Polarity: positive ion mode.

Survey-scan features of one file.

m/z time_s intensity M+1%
102.087 1005 6.2e1 -
417.315 1005 5.0e1 -
427.397 1005 4.5e1 -
365.287 1005 3.6e1 -
756.596 1005 3.3e1 -
605.578 1006 9.6e1 -
459.349 1006 9.4e1 -
636.633 1006 9.1e1 -
523.494 1006 9.0e1 -
368.313 1006 5.8e1 -
486.386 1006 5.3e1 -
925.276 1006 4.6e1 91
363.295 1006 3.8e1 -
519.460 1006 8.3e1 -
515.424 1006 7.8e1 -
488.404 1006 5.8e1 -
732.560 1006 3.2e1 -
626.207 1007 1.2e2 48
487.384 1007 1.2e2 -
549.495 1007 1.2e2 -
632.594 1007 1.1e2 -
659.550 1007 9.8e1 -
646.617 1007 9.2e1 -
425.379 1007 7.8e1 -
540.444 1007 7.7e1 -
583.495 1007 7.6e1 -
703.551 1007 6.6e1 -
405.319 1007 5.2e1 -
788.605 1007 5.0e1 -
497.476 1007 4.9e1 -
597.603 1007 4.1e1 -
832.643 1007 3.6e1 -
406.352 1007 3.6e1 -
622.618 1007 1.1e2 -
596.609 1007 1.0e2 -
672.581 1007 9.8e1 -
509.476 1007 9.5e1 -
662.643 1007 8.4e1 -
478.431 1007 7.9e1 -
934.664 1007 7.4e1 -
146.983 1007 5.4e1 -
772.604 1007 4.8e1 -
707.508 1007 4.3e1 -
215.128 1007 3.9e1 -
675.501 1007 3.9e1 -
677.676 1007 3.8e1 -
479.420 1008 1.1e2 -
642.566 1008 1.0e2 -
525.496 1008 9.9e1 -
744.597 1008 9.2e1 -
422.366 1008 7.5e1 -
426.389 1008 5.5e1 -
628.538 1008 1.2e2 -
648.636 1008 1.0e2 -
517.433 1008 9.3e1 -
423.356 1008 9.2e1 -
598.516 1008 8.5e1 -
668.611 1008 6.5e1 -
498.501 1008 5.8e1 -
377.310 1008 5.4e1 -
533.361 1008 5.2e1 -
384.354 1008 3.6e1 -
632.612 1009 1.2e2 -
565.526 1009 1.2e2 -
602.551 1009 1.1e2 -
584.501 1009 1.0e2 -
491.428 1009 9.7e1 -
593.573 1009 9.3e1 -
553.553 1009 7.9e1 -
367.309 1009 5.8e1 -
688.667 1009 5.4e1 -
368.306 1009 5.3e1 -
631.111 1009 4.4e1 -
740.648 1009 4.2e1 -
431.339 1009 3.3e1 -
721.499 1009 3.1e1 -
537.508 1009 1.1e2 -
459.355 1009 9.0e1 -
511.490 1009 6.1e1 -
433.352 1009 5.7e1 -
405.313 1009 5.1e1 -
460.372 1009 4.5e1 -
322.294 1009 4.1e1 -
451.392 1010 1.2e2 -
582.591 1010 9.7e1 -
493.440 1010 9.5e1 -
467.420 1010 9.0e1 -
575.522 1010 8.5e1 -
698.612 1010 8.3e1 -
676.669 1010 7.1e1 -
544.464 1010 7.0e1 -
617.576 1010 6.7e1 -
623.633 1010 4.9e1 -
383.335 1010 4.1e1 -
458.367 1010 4.1e1 -
416.312 1010 3.7e1 -
393.311 1010 1.2e2 -
547.486 1010 9.9e1 -
684.582 1010 9.7e1 -
672.540 1010 7.9e1 -
474.387 1010 5.8e1 -
399.312 1010 5.3e1 -
425.214 1010 3.2e1 -
569.487 1011 1.0e2 -
505.445 1011 9.2e1 -
582.494 1011 7.2e1 -
409.360 1011 5.0e1 -
570.598 1011 4.5e1 -
437.381 1011 9.8e1 -
417.309 1011 5.5e1 -
567.456 1011 5.1e1 -
372.324 1011 3.9e1 -
920.718 1011 3.3e1 -
508.472 1012 1.2e2 -
510.490 1012 1.2e2 -
587.499 1012 1.1e2 -
503.419 1012 9.4e1 -
633.582 1012 9.0e1 -
475.396 1012 8.2e1 -
746.569 1012 8.0e1 -
501.410 1012 7.9e1 -
422.371 1012 7.1e1 -
714.585 1012 7.0e1 -
645.519 1012 6.1e1 -
791.606 1012 5.2e1 -
766.642 1012 4.0e1 -
702.553 1012 1.2e2 -
648.629 1012 1.0e2 -
640.565 1012 9.2e1 -
539.524 1012 8.5e1 -
490.425 1012 7.6e1 -
408.360 1012 7.4e1 -
426.397 1012 5.8e1 -
793.569 1012 4.2e1 -
730.563 1012 3.9e1 -
659.530 1013 1.2e2 -
599.502 1013 1.1e2 -
650.638 1013 1.1e2 -
532.472 1013 1.0e2 -
499.405 1013 9.3e1 -
495.460 1013 8.2e1 -
541.437 1013 8.0e1 -
500.411 1013 7.1e1 -
660.647 1013 7.0e1 -
609.515 1013 6.8e1 -
419.325 1013 6.4e1 -
788.618 1013 6.1e1 -
470.450 1013 5.5e1 -
539.426 1013 5.4e1 -
322.292 1013 5.0e1 -
279.158 1013 4.2e1 -
520.480 1013 1.1e2 -
568.580 1013 1.0e2 -
583.487 1013 7.6e1 -
419.333 1013 5.3e1 -
743.606 1013 5.0e1 -
434.364 1013 4.9e1 -
420.358 1013 4.5e1 -
352.309 1013 4.2e1 -
622.606 1014 1.3e2 -
582.585 1014 1.1e2 -
535.488 1014 1.1e2 -
703.562 1014 7.2e1 -
411.362 1014 7.2e1 -
354.291 1014 6.4e1 -
497.483 1014 4.7e1 -
508.478 1014 1.1e2 -
636.632 1014 1.0e2 -
577.530 1014 9.4e1 -
746.586 1014 8.9e1 -
593.582 1014 8.7e1 -
425.378 1014 7.3e1 -
644.613 1014 7.2e1 -
405.313 1014 6.7e1 -
663.469 1014 6.1e1 -
377.302 1014 5.6e1 -
355.288 1014 4.9e1 -
291.251 1014 4.6e1 -
724.630 1014 4.1e1 -
322.299 1014 3.7e1 -
865.283 1014 3.5e1 -
850.254 1015 1.0e2 76
561.505 1015 8.0e1 -
453.405 1015 7.5e1 -
533.376 1015 5.8e1 -
514.416 1015 5.6e1 -
458.355 1015 4.4e1 -
427.306 1015 4.2e1 -
559.482 1015 9.8e1 -
673.573 1015 7.8e1 -
448.381 1015 7.3e1 -
488.398 1015 7.3e1 -
422.368 1015 6.9e1 -
639.535 1015 5.8e1 -
369.315 1015 5.3e1 -
864.266 1015 4.4e1 -
603.530 1016 1.2e2 -
588.548 1016 1.0e2 -
716.564 1016 6.8e1 -
751.536 1016 5.9e1 -
621.425 1016 4.9e1 -
423.349 1016 9.8e1 -
630.592 1016 8.6e1 -
728.627 1016 8.4e1 -
475.400 1016 8.0e1 -
407.335 1016 5.3e1 -
229.145 1016 4.1e1 -
358.263 1016 3.7e1 -
507.458 1017 1.0e2 -
616.471 1017 1.0e2 -
565.539 1017 1.0e2 -
273.168 1017 8.9e1 -
568.469 1017 8.4e1 -
516.435 1017 7.9e1 -
415.306 1017 7.8e1 -
832.248 1017 5.6e1 -
713.609 1017 5.1e1 -
755.627 1017 4.8e1 -
920.730 1017 4.3e1 -
195.125 1017 3.6e1 -
560.502 1017 1.1e2 -
550.187 1017 9.4e1 53
547.487 1017 8.4e1 -
607.595 1017 8.3e1 -
518.458 1017 7.7e1 -
609.609 1017 6.8e1 -
689.580 1017 6.5e1 -
474.389 1017 5.6e1 -
557.099 1017 5.3e1 -
583.601 1017 5.0e1 -
597.618 1017 4.5e1 -
444.345 1017 4.0e1 -
425.214 1017 3.5e1 -
702.559 1018 1.2e2 -
632.598 1018 1.2e2 -
597.508 1018 8.9e1 -
477.420 1018 8.4e1 -
742.593 1018 6.2e1 -
519.144 1018 6.1e1 -
644.497 1018 6.0e1 -
457.349 1018 6.0e1 -
725.612 1018 5.2e1 -
470.462 1018 4.3e1 -
832.658 1018 3.4e1 -
455.387 1018 1.1e2 -
640.578 1018 1.0e2 -
385.300 1018 5.5e1 -
452.405 1019 1.1e2 -
441.374 1019 9.8e1 -
392.297 1019 8.8e1 -
789.471 1019 7.1e1 -
663.479 1019 7.1e1 -
553.545 1019 6.9e1 -
660.515 1019 6.1e1 -
368.315 1019 5.9e1 -
446.345 1019 5.4e1 -
683.565 1019 5.0e1 -
724.619 1019 3.9e1 -
588.535 1019 1.1e2 -
612.184 1019 1.0e2 -
541.445 1019 8.0e1 -
596.490 1019 6.6e1 -
395.339 1019 5.1e1 -
760.593 1019 4.0e1 -
229.139 1019 3.5e1 -
273.169 1020 8.1e1 -
624.632 1020 7.6e1 -
474.396 1020 7.3e1 -
716.580 1020 6.8e1 -
727.607 1020 5.6e1 -
764.538 1020 5.2e1 -
704.697 1020 5.0e1 -
514.418 1020 5.0e1 -
602.554 1020 1.2e2 -
433.353 1020 6.0e1 -
763.543 1020 4.1e1 -
802.625 1020 3.3e1 -
685.572 1021 8.1e1 -
833.250 1021 5.2e1 -
597.616 1021 4.8e1 -
412.381 1021 4.7e1 -
458.361 1021 4.6e1 -
702.693 1021 4.2e1 -
577.541 1021 1.1e2 -
627.531 1021 9.8e1 -
579.566 1021 9.3e1 -
532.469 1021 9.1e1 -
408.363 1021 8.3e1 -
610.631 1021 8.2e1 -
697.604 1021 6.0e1 -
707.513 1021 5.8e1 -
724.640 1021 5.4e1 -
751.515 1021 4.4e1 -
701.589 1022 8.8e1 -
392.306 1022 7.2e1 -
609.510 1022 6.7e1 -
446.336 1022 6.2e1 -
426.398 1022 5.3e1 -
368.304 1022 5.2e1 -
717.233 1022 5.0e1 -
359.233 1022 4.8e1 -
480.441 1022 1.2e2 -
654.576 1022 1.1e2 -
568.477 1022 9.8e1 -
558.486 1022 9.6e1 -
680.604 1022 8.0e1 -
791.594 1022 5.4e1 -
727.595 1022 4.1e1 -
533.476 1023 1.2e2 -
554.561 1023 1.1e2 42
465.411 1023 1.1e2 -
613.519 1023 1.1e2 -
591.557 1023 1.0e2 -
746.576 1023 1.0e2 -
698.611 1023 9.9e1 -
660.644 1023 8.2e1 47
593.583 1023 8.0e1 -
406.332 1023 6.6e1 -
367.308 1023 6.2e1 -
920.720 1023 5.9e1 -
692.705 1023 4.9e1 -
773.628 1023 4.4e1 -
718.556 1023 4.4e1 -
834.246 1023 4.3e1 -
755.632 1023 4.3e1 -
505.441 1023 1.2e2 -
636.639 1023 1.2e2 -
479.426 1023 1.1e2 -
540.545 1023 9.9e1 -
403.305 1023 7.1e1 -
354.293 1023 6.7e1 -
434.368 1023 5.6e1 -
384.352 1023 4.5e1 -
431.334 1023 4.5e1 -
611.633 1023 4.1e1 -
182.190 1023 4.1e1 -
789.609 1023 3.8e1 -
786.640 1023 3.7e1 -
702.545 1024 1.2e2 -
503.418 1024 1.2e2 -
501.409 1024 1.2e2 -
530.452 1024 1.1e2 -
437.374 1024 1.0e2 -
450.399 1024 9.7e1 -
544.469 1024 9.5e1 -
338.789 1024 9.5e1 -
462.398 1024 8.1e1 -
421.350 1024 8.1e1 -
448.373 1024 7.6e1 -
663.625 1024 7.5e1 -
688.546 1024 6.6e1 -
721.577 1024 6.4e1 -
456.435 1024 5.2e1 -
349.294 1024 4.9e1 -
369.320 1024 4.7e1 -
621.418 1024 3.9e1 -
251.184 1024 3.8e1 -
506.455 1024 1.2e2 -
473.371 1024 1.2e2 -
521.481 1024 1.2e2 -
626.549 1024 1.1e2 -
698.600 1024 1.1e2 -
616.478 1024 1.1e2 -
475.395 1024 1.0e2 -
439.390 1024 9.3e1 -
641.542 1024 9.0e1 -
712.627 1024 8.1e1 -
471.369 1024 7.2e1 -
397.341 1024 7.1e1 -
748.583 1024 5.6e1 -
513.427 1025 1.1e2 -
505.437 1025 1.1e2 -
627.533 1025 1.1e2 -
613.517 1025 1.1e2 -
597.513 1025 1.1e2 -
453.403 1025 1.0e2 -
569.473 1025 9.9e1 -
525.510 1025 9.8e1 -
701.575 1025 9.6e1 -
312.329 1025 9.5e1 -
609.608 1025 9.5e1 -
624.637 1025 9.3e1 -
476.407 1025 9.2e1 -
623.532 1025 8.1e1 -
512.515 1025 7.6e1 -
488.403 1025 7.3e1 -
486.391 1025 7.1e1 -
711.605 1025 6.8e1 -
381.319 1025 6.5e1 -
519.458 1025 1.2e2 -
492.438 1025 1.0e2 -
659.540 1025 9.8e1 -
415.301 1025 9.5e1 -
495.464 1025 9.4e1 -
581.576 1025 9.3e1 -
553.547 1025 9.1e1 -
728.615 1025 8.8e1 -
399.307 1025 8.6e1 -
427.392 1025 4.9e1 -
704.713 1025 4.8e1 -
